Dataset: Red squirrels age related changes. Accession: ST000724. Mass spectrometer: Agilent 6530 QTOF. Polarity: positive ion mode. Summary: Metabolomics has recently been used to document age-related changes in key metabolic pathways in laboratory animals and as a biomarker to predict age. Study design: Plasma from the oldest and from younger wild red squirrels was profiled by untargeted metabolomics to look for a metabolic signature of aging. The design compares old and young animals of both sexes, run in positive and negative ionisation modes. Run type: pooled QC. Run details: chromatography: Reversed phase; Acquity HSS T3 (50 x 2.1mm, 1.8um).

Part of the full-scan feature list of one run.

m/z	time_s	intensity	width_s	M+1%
365.209	913	9.0e3	3	37
316.109	913	8.7e3	5	22
505.276	913	8.6e3	4	33
275.125	913	7.5e3	6	-
269.112	913	7.3e3	6	21
129.054	913	4.6e3	6	-
514.227	913	4.4e3	4	-
729.411	913	4.2e3	3	50
521.242	913	3.3e3	5	30
485.279	913	3.0e3	6	-
258.120	913	2.6e3	4	41
153.127	914	1.0e4	6	12
135.114	914	8.0e3	6	11
330.078	914	7.5e3	6	-
273.129	914	4.5e3	6	21
135.559	914	3.6e3	7	-
177.126	914	3.2e3	5	-
301.125	914	2.7e3	5	-
743.411	914	2.7e3	14	84
149.132	914	2.3e3	4	-
241.177	917	3.2e3	4	-
369.153	920	5.6e3	5	23
516.285	921	4.4e3	7	69
517.942	921	4.0e3	14	81
344.243	921	3.1e3	7	-
516.289	921	3.9e3	14	77
140.994	921	2.4e3	8	-
97.969	922	6.5e3	392	-
180.136	926	1.1e4	6	12
223.132	927	2.6e3	8	-
255.158	927	4.0e3	8	16
143.961	928	7.1e3	33	-
532.618	928	3.8e3	14	93
328.249	929	9.9e3	5	27
477.218	930	2.9e3	4	-
530.962	931	4.0e3	14	86
207.136	933	5.0e3	5	16
140.988	934	2.5e3	4	-
295.155	934	2.6e3	7	18
387.215	935	7.6e3	5	22
233.152	935	4.8e3	6	18
365.233	935	2.9e3	5	30
391.211	936	3.3e3	13	34
347.223	936	9.4e3	5	22
194.118	936	5.7e3	7	-
369.205	936	4.1e3	6	27
537.267	937	2.4e3	10	-
515.286	937	4.3e3	5	54
186.985	938	2.9e3	83	-
545.636	939	4.1e3	11	72
547.292	940	4.1e3	13	65
140.995	941	2.5e3	8	-
251.127	943	4.3e3	5	-
337.237	943	4.1e3	11	28
535.252	943	3.3e3	12	35
513.270	943	2.8e3	6	-
387.215	946	1.1e4	5	25
365.232	947	3.5e3	5	29
200.024	947	2.4e3	30	-
560.312	947	3.6e3	11	75
561.969	947	2.9e3	14	91
315.136	949	4.0e3	5	-
235.161	950	9.1e3	5	-
140.993	951	2.7e3	11	-
923.012	952	3.9e3	14	24
537.272	955	2.9e3	10	31
335.224	955	2.3e3	4	-
277.142	956	9.8e3	5	16
255.160	956	7.5e3	5	21
272.186	956	2.5e3	6	-
576.643	956	2.5e3	9	-
574.989	957	2.6e3	13	84
149.004	957	3.4e3	127	-
387.215	958	2.9e3	5	-
143.032	960	5.7e3	23	-
226.180	960	1.2e4	5	20
479.265	960	4.3e3	7	39
519.257	960	2.7e3	5	31
303.231	961	3.0e3	6	26
271.086	963	8.2e3	6	-
245.116	963	6.0e3	5	19
133.558	963	4.7e3	6	-
272.075	963	3.5e3	4	-
282.080	963	2.5e3	5	28
223.133	964	7.3e3	9	-
209.116	964	6.3e3	6	-
272.079	964	2.7e3	6	-
287.235	964	2.3e3	5	-
295.189	965	3.8e3	7	20
168.986	965	2.7e3	3	-
200.025	966	2.6e3	43	-
277.142	966	7.3e3	6	17
255.164	966	3.5e3	3	-
116.029	967	2.5e3	128	-
140.994	968	2.5e3	4	-
207.136	968	3.6e3	6	-
185.153	968	2.9e3	6	-
197.153	969	2.5e3	7	-
237.147	970	7.5e3	8	17
477.247	971	3.0e3	6	-
143.995	971	2.8e3	6	-
281.173	972	1.0e4	5	-
274.185	972	3.5e3	5	-
535.251	972	8.3e3	5	29
463.271	972	4.9e3	5	31
301.216	972	3.5e3	6	-
319.233	972	3.5e3	5	-
269.226	972	3.0e3	4	-
521.272	973	4.3e3	5	-
477.251	973	2.5e3	6	39
143.960	973	7.5e3	40	-
235.166	973	2.5e3	9	-
139.966	974	3.4e3	100	-
451.194	974	2.5e3	3	-
348.275	977	5.6e3	5	27
168.983	977	3.5e3	256	-
250.178	978	1.4e4	6	18
143.963	979	7.5e3	11	-
183.078	981	2.9e3	5	-
142.966	982	5.9e3	604	-
515.298	982	4.6e3	5	35
421.275	982	4.3e3	4	37
573.232	983	2.8e3	4	-
777.693	984	5.9e3	5	21
158.008	984	3.3e3	193	-
551.249	984	2.5e3	5	-
384.275	986	1.0e4	5	27
140.992	987	2.5e3	11	-
143.960	988	7.1e3	9	-
479.229	991	1.4e4	5	27
457.244	991	6.5e3	5	26
248.100	991	4.3e3	5	25
129.984	992	2.9e3	89	-
376.270	994	2.7e3	6	25
153.127	994	2.3e3	7	-
277.180	994	8.8e3	5	18
330.264	994	3.8e3	9	-
193.121	994	3.5e3	7	-
299.164	995	4.8e3	5	18
171.137	995	3.0e3	7	-
404.208	998	9.6e3	5	29
290.212	998	3.3e3	5	-
223.167	1001	4.7e3	4	-
535.253	1002	2.8e3	5	32
301.204	1002	4.8e3	5	21
283.199	1002	2.6e3	5	-
237.171	1003	4.3e3	5	-
235.136	1003	2.9e3	6	-
227.165	1003	4.8e3	5	-
253.144	1004	4.2e3	6	-
195.137	1004	5.2e3	5	24
213.149	1004	3.0e3	5	-
263.128	1005	1.1e4	5	-
271.088	1005	3.0e3	6	-
277.145	1006	2.5e3	6	-
224.120	1006	2.3e3	5	-
129.984	1006	2.3e3	4	-
401.247	1006	6.1e3	5	32
194.118	1007	7.8e3	6	-
303.156	1008	2.7e3	5	-
295.189	1009	4.2e3	6	-
140.987	1010	3.0e3	5	-
271.134	1012	2.4e3	7	-
279.157	1013	9.1e3	6	-
231.136	1013	2.3e3	5	-
257.116	1013	4.4e3	7	-
239.164	1013	2.9e3	4	-
235.134	1014	6.0e3	7	-
257.170	1014	3.3e3	6	-
140.994	1015	3.0e3	30	-
223.166	1017	4.5e3	6	-
479.253	1017	2.4e3	4	-
353.230	1017	5.9e3	5	17
288.290	1017	4.2e3	5	19
221.151	1019	2.6e3	7	24
327.181	1020	4.6e3	5	22
362.218	1020	7.6e3	6	-
399.111	1020	3.0e3	5	-
169.159	1021	9.2e3	5	-
192.074	1021	6.1e3	5	27
398.103	1021	2.5e3	5	-
429.145	1021	2.4e3	5	21
455.226	1022	2.8e3	5	24
313.179	1022	2.5e3	5	-
324.244	1025	4.9e3	4	-
337.236	1025	2.3e3	5	-
479.262	1025	2.5e3	9	34
142.064	1026	5.3e3	7	-
327.195	1026	3.3e3	4	24
329.128	1026	9.5e3	5	21
162.578	1026	7.0e3	5	28
309.205	1027	1.4e4	5	20
235.135	1027	3.7e3	6	-
287.222	1028	7.3e3	5	-
233.152	1029	2.4e3	5	-
110.009	1031	4.6e3	700	-
223.166	1031	4.0e3	5	-
274.275	1031	1.3e4	5	18
353.231	1033	4.4e3	8	-
259.096	1033	3.1e3	5	-
